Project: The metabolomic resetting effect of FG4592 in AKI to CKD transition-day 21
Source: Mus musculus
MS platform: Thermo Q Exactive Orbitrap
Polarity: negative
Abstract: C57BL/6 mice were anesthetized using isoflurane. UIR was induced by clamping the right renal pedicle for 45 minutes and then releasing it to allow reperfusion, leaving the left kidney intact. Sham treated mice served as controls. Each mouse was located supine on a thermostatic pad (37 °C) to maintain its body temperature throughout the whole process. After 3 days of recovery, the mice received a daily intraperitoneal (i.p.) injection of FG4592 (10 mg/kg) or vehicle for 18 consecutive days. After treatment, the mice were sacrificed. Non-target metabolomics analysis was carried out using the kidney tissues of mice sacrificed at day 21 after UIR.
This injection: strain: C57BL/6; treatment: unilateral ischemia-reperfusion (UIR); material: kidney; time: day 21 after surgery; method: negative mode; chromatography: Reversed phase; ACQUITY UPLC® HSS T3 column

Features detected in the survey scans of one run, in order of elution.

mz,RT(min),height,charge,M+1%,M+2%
172.039,11.41,4.3e4,-,-,-
125.899,11.42,5.2e4,-,-,-
153.066,11.42,3.3e4,-,-,-
134.046,11.43,7.2e5,-,-,-
87.007,11.43,3.6e5,-,-,-
244.137,11.43,3.4e5,1,12,-
320.079,11.43,1.7e5,-,-,-
449.151,11.43,8.4e4,-,-,-
174.055,11.43,3.9e4,-,-,-
137.023,11.44,3.5e5,-,-,-
323.223,11.44,1.5e5,-,-,-
581.242,11.44,1.1e5,1,46,-
523.153,11.44,9.5e4,-,-,-
305.097,11.44,5.3e4,-,-,-
673.170,11.44,4.4e4,-,-,-
595.193,11.44,4.0e4,-,-,-
293.060,11.44,3.9e4,-,-,-
454.212,11.44,3.9e4,-,-,-
447.136,11.46,9.6e4,1,32,-
409.066,11.46,6.2e4,-,-,-
163.024,11.46,4.7e4,-,-,-
190.050,11.46,3.4e4,-,-,-
215.165,11.47,1.1e5,-,-,-
311.187,11.47,6.5e4,-,-,-
359.084,11.47,4.3e4,-,-,-
152.045,11.47,4.2e4,-,-,-
198.113,11.47,4.0e4,-,-,-
401.131,11.47,3.7e4,-,-,-
436.202,11.47,3.3e4,-,-,-
195.905,11.48,6.1e5,1,9,-
122.023,11.48,5.1e5,1,8,-
216.853,11.48,2.9e5,-,-,-
192.911,11.48,2.2e5,-,-,-
397.227,11.48,1.8e5,-,-,-
196.902,11.48,1.6e5,-,-,-
147.065,11.48,1.2e5,-,-,-
102.018,11.48,1.1e5,-,-,-
208.934,11.48,9.7e4,-,-,-
273.884,11.48,7.5e4,-,-,-
619.253,11.48,6.0e4,-,-,-
